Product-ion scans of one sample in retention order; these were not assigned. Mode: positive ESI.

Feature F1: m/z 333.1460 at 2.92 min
149.0554 32
150.0619 5
150.0887 5
152.0807 4
283.1267 7
298.1508 5
300.1747 7
331.1291 100
331.2118 4
333.1422 36

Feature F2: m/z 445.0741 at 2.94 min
136.0726 9
151.0968 15
182.0618 100
183.0647 6
235.1682 10
267.0941 7
300.1660 16
301.1702 8
365.1184 32
366.1218 12

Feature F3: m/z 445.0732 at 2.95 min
152.0970 6
182.0603 100
183.0606 9
220.9987 10
285.1453 10
285.2490 7
300.1641 21
301.1751 8
365.1239 45
366.1158 17

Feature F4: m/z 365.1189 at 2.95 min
170.1941 50
178.0937 52
182.0529 100
197.0136 55
199.0600 47
243.1074 53
303.0103 43
314.0103 59
337.0555 50
341.2001 55

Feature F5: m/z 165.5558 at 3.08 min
83.0516 31
84.9559 100
124.0784 36
126.0608 31
140.0571 36
148.0705 37
151.0660 36

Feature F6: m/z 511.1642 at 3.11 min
89.0552 7
193.0542 7
275.0620 17
293.0703 100
294.0692 31
311.0815 12
312.0635 9
380.9689 8
419.4704 7
511.1644 66

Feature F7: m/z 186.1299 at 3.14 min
76.9955 8
111.0791 10
127.0920 18
145.1008 21
152.9878 8
161.0936 8
163.1115 100
164.1089 7
181.1151 20
186.1290 19

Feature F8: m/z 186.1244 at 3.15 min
75.0299 10
127.0884 17
144.9927 6
145.1061 15
161.0767 7
163.1123 100
164.1254 6
176.0695 8
181.1220 13
186.1239 8

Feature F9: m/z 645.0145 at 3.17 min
227.1464 32
303.0280 32
316.9773 26
337.0926 26
412.2869 40
430.2945 100
448.3181 27
449.3091 42
607.3221 29
645.0170 93

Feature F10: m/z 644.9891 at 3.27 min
219.0013 59
268.8994 85
377.1561 79
381.8766 74
403.2609 72
491.1191 100
505.6870 69
526.1105 92
572.3148 67
598.0706 69

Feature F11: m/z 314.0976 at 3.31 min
85.0238 5
97.0912 4
149.0567 100
150.0574 6
150.0782 4
177.1184 4
206.0336 4
312.0094 4
312.2137 9
314.0946 45

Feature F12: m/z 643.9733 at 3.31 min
323.3763 82
362.9367 70
490.8204 64
497.4178 82
514.9980 67
519.1006 64
594.4222 88
600.0476 85
622.0289 85
642.3394 100

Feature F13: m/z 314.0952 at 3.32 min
136.0730 2
144.9929 2
148.9643 2
149.0562 69
150.0561 5
152.9763 3
153.1228 4
255.1550 2
281.1159 3
314.0953 100

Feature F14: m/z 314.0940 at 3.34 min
85.0240 6
149.0559 56
150.0636 7
157.0443 6
166.0318 10
170.9676 6
255.1079 9
255.1539 6
281.1114 7
314.0952 100

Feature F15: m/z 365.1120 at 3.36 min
164.9271 33
199.0809 26
258.1527 36
271.1194 69
283.1375 32
286.1464 100
287.1548 48
295.0061 30
332.0091 28
361.0632 35

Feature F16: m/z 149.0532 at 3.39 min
105.0277 16
149.0557 100

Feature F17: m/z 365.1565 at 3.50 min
141.0149 6
144.9984 6
159.0201 7
161.1303 100
162.1330 10
207.1365 7
234.0580 6
277.0352 7
283.1073 8
300.0306 7

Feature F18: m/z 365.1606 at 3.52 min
131.9518 11
141.0142 10
161.1296 100
162.1326 13
201.1245 9
203.1446 13
252.1278 9
270.1479 9
301.1383 31
345.1326 9

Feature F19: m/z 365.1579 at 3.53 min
149.0542 23
161.1303 100
162.1344 81
201.1181 60
207.1185 28
213.0096 37
227.1433 27
238.8722 26
288.9601 41
347.1367 31

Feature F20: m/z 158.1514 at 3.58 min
90.9693 4
100.9409 5
102.0830 2
117.0675 5
124.9710 5
124.9969 3
128.9484 4
133.9587 2
158.1505 100

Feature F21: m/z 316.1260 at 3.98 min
105.0287 19
149.0558 100
150.0642 15
171.9640 8
230.9042 9
233.1007 7
238.7645 8
254.9504 6
272.9617 8
314.1476 8

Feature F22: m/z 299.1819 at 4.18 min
204.9994 9
252.1355 8
258.2532 7
284.2936 5
299.1844 100

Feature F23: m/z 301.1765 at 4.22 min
224.9348 23
227.0764 38
275.0975 19
299.1657 24
299.1907 20
301.1758 100

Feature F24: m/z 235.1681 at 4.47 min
111.0497 9
125.0309 6
136.8750 10
152.9281 13
177.0310 10
180.1098 13
212.1377 8
216.0582 10
218.9882 8
235.1712 100

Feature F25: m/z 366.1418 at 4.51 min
172.9012 11
213.9187 12
297.9028 15
307.1054 12
307.2585 13
313.8934 12
319.9187 12
325.9348 13
348.1603 12
366.1367 100

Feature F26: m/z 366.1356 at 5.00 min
173.1298 24
177.0958 32
194.9928 21
203.0295 18
259.0331 39
264.8843 22
304.0907 22
349.3288 36
366.1341 100

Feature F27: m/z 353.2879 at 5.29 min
89.0312 9
95.0089 11
117.0657 15
131.0662 9
131.0831 15
147.0807 15
149.0921 12
313.2909 16
331.3011 100
349.3133 18

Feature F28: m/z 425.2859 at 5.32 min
249.1425 14
286.9726 8
305.2828 6
362.9578 8
365.1285 15
365.6766 9
403.0078 7
417.9962 10
423.2160 6
425.2857 100

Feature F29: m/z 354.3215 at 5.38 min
95.0098 17
99.0590 17
113.0309 10
147.0808 33
273.8529 13
295.2867 15
313.2929 28
331.3001 100
332.3005 12
354.3214 21

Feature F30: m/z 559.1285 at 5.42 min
164.8995 6
200.9017 5
204.1329 5
225.0459 13
268.0895 6
321.2829 6
373.1052 11
375.0780 5
542.3049 6
559.1333 100

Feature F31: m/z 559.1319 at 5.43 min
223.0612 4
225.0521 3
285.0084 2
301.0670 2
356.0668 3
357.0717 10
373.0988 8
374.1062 2
557.5695 2
559.1306 100

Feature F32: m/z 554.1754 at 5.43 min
223.0580 41
224.0653 27
285.0039 20
299.0688 24
355.0673 59
356.0716 36
371.1024 100
372.1004 35
373.0951 17
551.6284 25

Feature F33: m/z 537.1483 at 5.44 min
223.0624 43
224.0644 20
225.0567 18
281.0474 15
287.0098 18
299.0565 19
355.0684 100
356.0708 41
371.1023 79
372.1048 40

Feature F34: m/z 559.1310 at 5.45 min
223.0645 4
224.0703 5
301.0538 4
302.0559 3
343.7760 3
357.0624 7
373.0975 6
374.1013 3
517.0964 3
559.1312 100

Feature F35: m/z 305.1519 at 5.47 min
153.1256 9
210.9415 5
244.0308 13
252.9028 9
281.9416 8
282.8696 6
292.1758 7
305.1537 100

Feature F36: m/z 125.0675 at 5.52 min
107.0487 50
115.9628 100

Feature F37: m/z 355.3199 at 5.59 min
85.0945 9
95.0058 10
117.0693 21
142.9736 11
143.0823 10
313.2883 63
314.2869 17
331.3036 100
332.3080 19
353.2488 11

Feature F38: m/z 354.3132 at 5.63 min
76.9981 13
95.0095 11
117.0650 6
140.0736 5
141.0931 6
147.0777 6
295.2810 11
313.2909 21
331.3015 100
332.3123 14

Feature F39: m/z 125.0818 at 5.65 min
115.9608 100

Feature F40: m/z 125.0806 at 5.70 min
83.0562 9
115.9601 11
116.9662 26
118.9617 7
125.0779 100

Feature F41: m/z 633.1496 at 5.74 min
224.0618 5
225.0624 4
355.0679 3
356.0679 3
357.0723 5
358.0605 3
371.0946 5
372.1040 6
373.0997 16
633.1500 100

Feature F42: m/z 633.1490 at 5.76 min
224.0648 5
355.0648 5
357.0732 5
358.0670 4
371.1007 10
372.1012 13
373.0973 23
374.1036 5
375.0984 4
633.1495 100

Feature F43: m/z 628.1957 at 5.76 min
223.0624 71
285.0054 16
297.0812 18
355.0682 65
356.0710 37
357.0743 16
371.1016 100
372.0983 25
373.1023 26
446.1263 16

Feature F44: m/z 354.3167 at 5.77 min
75.0195 7
129.0686 7
131.0885 10
295.2802 11
313.2921 12
314.2921 11
331.3022 100
332.3093 20
333.3072 8
354.3180 39

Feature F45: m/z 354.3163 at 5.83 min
95.0099 10
147.0789 8
251.2757 10
295.2839 9
313.2947 9
314.2966 10
331.3023 100
332.3173 10
350.3135 8
354.3158 55

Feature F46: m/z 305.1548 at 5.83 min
234.8846 6
250.8925 8
262.8863 5
263.0145 6
275.1525 7
280.8766 6
280.9077 10
289.2639 6
303.1382 11
305.1581 100

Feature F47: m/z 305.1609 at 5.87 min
128.0613 36
222.8603 45
241.8789 31
254.8954 40
261.1819 36
263.8900 36
264.8941 31
280.9059 42
282.8909 100
303.1423 45

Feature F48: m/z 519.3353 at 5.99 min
121.9465 11
184.8847 11
235.0415 10
291.1137 39
292.1211 13
347.1749 46
403.2396 79
459.3052 100
460.3065 45
481.2840 14

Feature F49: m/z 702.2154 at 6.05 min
297.0811 28
299.0591 34
355.0711 39
357.0651 24
359.0252 52
371.1035 100
429.0896 26
430.0982 27
445.1262 27
559.5174 27

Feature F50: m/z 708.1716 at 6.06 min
224.0630 7
356.0663 6
357.0684 14
373.0962 6
374.0967 7
375.0953 5
446.1203 5
447.1283 7
448.1241 5
708.1733 100

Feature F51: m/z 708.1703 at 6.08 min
223.0664 5
261.0429 4
287.0116 5
299.0755 4
357.0650 8
365.1391 6
366.1270 5
373.0978 8
374.1045 7
708.1688 100

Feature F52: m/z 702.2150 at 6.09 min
223.0551 37
225.0413 34
299.0606 36
355.0676 68
371.1020 100
372.1000 37
429.0897 46
430.0956 34
431.0871 28
445.1228 47

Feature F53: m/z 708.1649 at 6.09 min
151.0451 13
173.0730 11
184.0624 9
224.0666 9
291.0287 8
373.0780 14
462.6983 9
539.3755 10
665.1171 9
708.1662 100

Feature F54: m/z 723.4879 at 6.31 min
495.2663 49
496.2718 18
551.3207 29
552.3343 19
607.3942 47
608.3958 32
663.4559 100
664.4531 77
665.4701 18
685.4316 39

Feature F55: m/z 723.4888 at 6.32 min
439.2043 13
495.2679 32
551.3231 29
552.3323 10
607.3964 46
608.3993 23
663.4539 100
664.4570 53
665.4523 11
685.4291 19

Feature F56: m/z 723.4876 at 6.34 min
439.2015 9
495.2645 18
551.3271 30
552.3336 17
607.3930 46
608.3925 20
663.4553 100
664.4573 53
665.4641 12
685.4349 25

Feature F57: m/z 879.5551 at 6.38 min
181.0488 4
216.1218 4
217.1044 100
218.1070 16
219.0595 5
241.1003 12
603.5189 4
685.4450 4
726.9091 4
854.0431 4

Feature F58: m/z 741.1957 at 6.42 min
299.0619 100
300.0602 25
355.0707 23
359.0261 25
415.0367 29
429.0906 37
430.0872 23
503.1077 54
504.1082 35
505.1032 21

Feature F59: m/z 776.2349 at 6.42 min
285.0080 27
299.0576 31
355.0718 100
356.0644 24
359.0287 36
371.1000 88
372.1006 36
429.0923 50
430.0983 24
445.1229 46

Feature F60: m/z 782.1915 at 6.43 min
223.0592 23
357.0691 33
371.1045 24
372.0976 21
373.0957 38
374.0916 17
431.0897 21
447.1203 25
449.1180 24
782.1856 100

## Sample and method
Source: Homo sapiens
Mass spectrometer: maXis
Material: urine
Clinical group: healthy
Dataset: DrugMetabolism
Tags: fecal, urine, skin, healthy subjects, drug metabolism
